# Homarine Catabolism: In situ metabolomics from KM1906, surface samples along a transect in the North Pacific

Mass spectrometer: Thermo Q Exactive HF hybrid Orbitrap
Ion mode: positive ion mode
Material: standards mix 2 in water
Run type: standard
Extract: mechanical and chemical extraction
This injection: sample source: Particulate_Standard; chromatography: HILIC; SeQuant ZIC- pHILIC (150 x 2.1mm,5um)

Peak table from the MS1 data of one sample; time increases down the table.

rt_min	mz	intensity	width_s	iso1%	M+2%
8.20	251.985	5.4e4	30	-	-
8.20	109.029	5.2e4	16	-	-
8.20	203.139	4.6e4	32	-	-
8.20	195.122	3.7e4	24	-	-
8.20	206.078	3.3e4	14	-	-
8.20	206.091	3.3e4	7	-	-
8.20	347.070	3.1e4	13	-	-
8.20	109.076	2.8e4	27	-	-
8.20	273.127	2.7e4	22	-	-
8.22	251.991	1.6e5	430	-	-
8.22	245.090	1.3e5	20	-	-
8.22	348.067	7.4e4	17	-	-
8.22	153.077	6.0e4	23	-	-
8.22	229.072	3.6e4	44	-	-
8.22	371.327	3.3e4	5	-	-
8.22	126.074	3.2e4	5	-	-
8.22	87.056	2.9e4	17	-	-
8.22	163.033	2.9e4	15	-	-
8.22	145.069	2.9e4	12	-	-
8.23	95.050	9.2e4	10	-	-
8.23	150.027	5.5e4	87	-	-
8.23	282.049	4.5e4	16	-	-
8.23	284.295	3.4e4	22	-	-
8.23	208.170	3.1e4	13	-	-
8.23	140.143	2.9e4	5	-	-
8.25	494.074	1.7e5	20	-	-
8.25	94.041	1.6e5	20	-	-
8.25	307.089	7.7e4	15	-	-
8.25	184.046	5.5e4	17	-	-
8.25	243.207	4.8e4	6	-	-
8.25	97.017	4.8e4	21	-	-
8.25	136.051	4.1e4	19	-	-
8.25	170.092	3.5e4	9	-	-
8.26	106.087	1.4e5	130	-	-
8.26	168.044	4.4e4	27	-	-
8.26	97.048	4.1e4	21	-	-
8.28	126.055	1.6e5	27	-	-
8.28	465.184	1.0e5	17	-	-
8.28	581.428	5.7e4	15	-	-
8.28	166.071	4.5e4	41	-	-
8.28	127.039	4.1e4	14	-	-
8.28	100.040	3.5e4	31	-	-
8.28	111.744	3.0e4	8	-	-
8.29	302.146	1.7e5	14	-	-
8.29	98.061	8.3e4	47	-	-
8.29	157.097	5.4e4	21	-	-
8.29	104.107	4.6e4	25	-	-
8.31	411.989	4.1e4	22	-	-
8.31	144.138	3.7e4	44	-	-
8.31	326.071	3.5e4	14	-	-
8.32	267.078	8.5e4	24	-	-
8.32	258.207	4.3e4	10	-	-
8.32	145.069	3.9e4	6	-	-
8.32	142.055	3.7e4	12	-	-
8.34	417.124	7.5e4	13	-	-
8.34	101.071	3.8e4	48	-	-
8.34	171.138	3.7e4	21	-	-
8.35	227.264	5.8e4	9	-	-
8.35	89.108	3.8e4	5	-	-
8.35	97.029	3.8e4	19	-	-
8.35	226.108	3.7e4	12	-	-
8.35	158.015	3.5e4	6	-	-
8.35	153.091	3.0e4	5	-	-
8.38	85.077	4.4e4	14	-	-
8.40	113.060	3.7e4	5	-	-
8.40	209.154	3.6e4	9	-	-
8.40	116.002	3.0e4	40	-	-
8.41	392.288	6.3e4	35	-	-
8.41	343.154	6.1e4	21	-	-
8.41	199.041	4.7e4	23	-	-
8.41	210.110	4.0e4	13	-	-
8.41	261.057	3.0e4	5	-	-
8.43	167.068	7.9e4	31	-	-
8.43	132.077	6.2e4	30	-	-
8.43	105.034	6.0e4	9	-	-
8.43	157.029	5.5e4	16	-	-
8.43	204.054	4.0e4	31	-	-
8.43	90.056	3.1e4	8	-	-
8.44	94.546	1.7e5	24	-	-
8.44	95.050	7.9e4	10	-	-
8.44	256.079	7.0e4	15	-	-
8.44	216.095	4.9e4	36	-	-
8.44	155.982	4.6e4	21	-	-
8.44	144.077	3.9e4	48	-	-
8.46	325.088	1.6e5	10	-	-
8.46	303.106	1.3e5	10	-	-
8.46	172.116	1.3e5	119	-	-
8.46	395.129	1.3e5	23	-	-
8.46	149.100	5.9e4	13	-	-
8.46	166.071	3.9e4	7	-	-
8.46	110.072	3.8e4	9	-	-
8.46	175.036	3.5e4	10	-	-
8.47	135.030	1.9e5	17	-	-
8.47	182.078	9.6e4	28	-	-
8.47	215.065	7.1e4	22	-	-
8.47	153.041	6.5e4	17	-	-
8.47	207.018	5.3e4	18	-	-
8.47	144.138	3.9e4	9	-	-
8.47	259.008	3.5e4	4	-	-
8.47	195.122	2.8e4	5	-	-
8.49	197.059	6.5e4	16	-	-
8.49	102.022	4.4e4	13	-	-
8.49	131.118	3.9e4	52	-	-
8.49	225.146	3.9e4	17	-	-
8.49	82.066	3.2e4	16	-	-
8.50	106.087	1.8e5	34	-	-
8.50	177.055	1.3e5	144	-	-
8.50	173.059	8.4e4	22	-	-
8.50	110.035	8.1e4	13	-	-
8.50	105.045	6.4e4	8	-	-
8.50	139.988	5.3e4	25	-	-
8.50	221.026	4.7e4	9	-	-
8.50	262.052	4.2e4	6	-	-
8.50	374.054	3.5e4	4	-	-
8.52	311.058	1.3e5	17	-	-
8.53	190.013	1.2e5	14	-	-
8.53	140.018	6.2e4	20	-	-
8.53	125.090	5.6e4	12	-	-
8.53	77.043	5.5e4	14	-	-
8.53	159.030	4.9e4	30	-	-
8.53	313.001	3.9e4	7	-	-
8.53	234.123	3.6e4	7	-	-
8.55	61.011	8.2e4	12	-	-
8.55	157.032	7.8e4	16	-	-
8.55	62.019	6.7e4	20	-	-
8.55	248.170	5.4e4	6	-	-
8.55	276.033	4.6e4	6	-	-
8.55	64.017	4.2e4	13	-	-
8.56	160.624	9.8e4	15	-	-
8.56	87.092	5.9e4	25	-	-
8.56	120.687	5.0e4	14	-	-
8.56	101.026	4.5e4	32	-	-
8.56	216.096	3.7e4	7	-	-
8.61	103.022	5.5e4	13	-	-
8.61	235.006	4.7e4	13	-	-
8.61	84.081	4.4e4	22	-	-
8.62	199.997	6.8e4	15	-	-
8.62	95.049	5.9e4	6	-	-
8.62	160.247	5.7e4	14	-	-
8.62	98.097	3.9e4	16	-	-
8.64	122.547	6.9e4	20	-	-
8.65	146.081	1.7e5	21	-	-
8.65	103.051	1.1e5	27	-	-
8.65	119.090	9.7e4	109	-	-
8.65	159.572	9.5e4	14	-	-
8.65	227.259	7.9e4	21	-	-
8.65	242.045	7.0e4	22	-	-
8.65	118.123	3.6e4	9	-	-
8.67	83.015	8.7e4	31	-	-
8.67	325.161	8.4e4	17	-	-
8.67	115.095	5.5e4	11	-	-
8.67	110.072	4.1e4	21	-	-
8.68	187.079	7.2e4	12	-	-
8.68	236.113	6.9e4	37	-	-
8.71	162.104	1.3e5	18	-	-
8.71	60.058	9.5e4	37	-	-
8.71	399.109	9.4e4	32	-	-
8.71	95.050	7.9e4	4	-	-
8.71	241.068	7.9e4	24	-	-
8.71	163.105	6.5e4	18	-	-
8.71	159.947	6.2e4	14	-	-
8.71	101.071	5.2e4	16	-	-
8.71	271.274	5.0e4	19	-	-
8.71	104.107	4.9e4	11	-	-
8.71	295.114	3.7e4	8	-	-
8.71	163.033	3.6e4	19	-	-
8.71	135.102	3.2e4	14	-	-
8.72	465.169	1.3e5	18	-	-
8.72	101.026	5.2e4	21	-	-
8.72	229.072	3.7e4	13	-	-
8.72	225.072	3.2e4	15	-	-
8.74	357.098	7.0e4	5	-	-
8.74	411.989	3.8e4	24	-	-
8.74	100.040	3.3e4	20	-	-
8.74	142.086	2.9e4	6	-	-
8.75	95.050	1.0e5	5	-	-
8.75	396.037	4.3e4	16	-	-
8.75	294.206	4.2e4	5	-	-
8.75	258.206	3.7e4	15	-	-
8.75	250.051	3.6e4	16	-	-
8.77	245.083	1.6e5	35	-	-
8.77	67.042	3.8e4	36	-	-
8.77	178.986	3.8e4	14	-	-
8.77	195.122	3.8e4	19	-	-
8.77	166.123	3.2e4	6	-	-
8.80	173.081	3.8e4	13	-	-
8.80	316.188	3.6e4	17	-	-
8.80	111.081	3.3e4	5	-	-
8.80	140.037	2.9e4	12	-	-
8.82	334.150	7.2e4	14	-	-
8.82	107.061	3.3e4	9	-	-
8.82	260.150	3.2e4	9	-	-
8.83	120.056	3.5e4	12	-	-
8.83	178.123	3.2e4	7	-	-
8.83	109.076	3.1e4	10	-	-
8.83	314.147	2.8e4	8	-	-
8.85	141.066	7.2e4	22	-	-
8.85	73.065	3.2e4	8	-	-
8.85	300.977	3.0e4	10	-	-
8.88	95.050	7.7e4	7	-	-
